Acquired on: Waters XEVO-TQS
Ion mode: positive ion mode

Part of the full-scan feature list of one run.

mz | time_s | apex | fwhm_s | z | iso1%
201.116 | 1153 | 3.9e6 | 41 | - | -
304.996 | 1153 | 3.8e6 | 25 | - | -
312.805 | 1156 | 5.3e6 | 120 | - | -
151.768 | 1156 | 5.1e6 | 82 | - | -
162.969 | 1156 | 5.0e6 | 28 | - | -
125.974 | 1156 | 4.6e6 | 190 | - | -
149.528 | 1156 | 4.6e6 | 60 | - | -
313.829 | 1156 | 4.1e6 | 28 | - | -
184.027 | 1156 | 3.8e6 | 19 | - | -
216.861 | 1156 | 3.5e6 | 22 | - | -
363.817 | 1159 | 5.5e6 | 196 | - | -
151.896 | 1159 | 5.0e6 | 54 | - | -
211.933 | 1159 | 5.0e6 | 51 | - | -
353.832 | 1159 | 4.7e6 | 73 | - | -
152.216 | 1159 | 4.6e6 | 38 | - | -
126.870 | 1159 | 4.2e6 | 22 | - | -
170.906 | 1159 | 4.1e6 | 19 | - | -
353.896 | 1159 | 3.9e6 | 32 | - | -
227.934 | 1162 | 5.6e6 | 22 | - | -
165.081 | 1162 | 4.4e6 | 38 | - | -
312.869 | 1165 | 5.2e6 | 114 | - | -
126.934 | 1165 | 4.9e6 | 54 | - | -
227.806 | 1165 | 4.8e6 | 35 | - | -
313.957 | 1165 | 4.8e6 | 38 | - | -
276.002 | 1165 | 4.7e6 | 22 | - | -
184.731 | 1165 | 4.3e6 | 41 | - | -
126.038 | 1169 | 5.3e6 | 114 | - | -
167.065 | 1169 | 5.2e6 | 32 | - | -
223.966 | 1169 | 4.5e6 | 70 | - | -
182.811 | 1169 | 3.9e6 | 41 | - | -
184.923 | 1172 | 5.6e6 | 22 | - | -
155.288 | 1172 | 5.2e6 | 19 | - | -
149.016 | 1172 | 5.1e6 | 32 | - | -
199.964 | 1172 | 4.6e6 | 38 | - | -
359.017 | 1172 | 3.8e6 | 22 | - | -
211.741 | 1175 | 4.7e6 | 82 | - | -
337.703 | 1175 | 4.7e6 | 51 | - | -
223.902 | 1175 | 4.6e6 | 47 | - | -
97.684 | 1175 | 3.7e6 | 47 | - | -
246.624 | 1178 | 5.1e6 | 127 | - | -
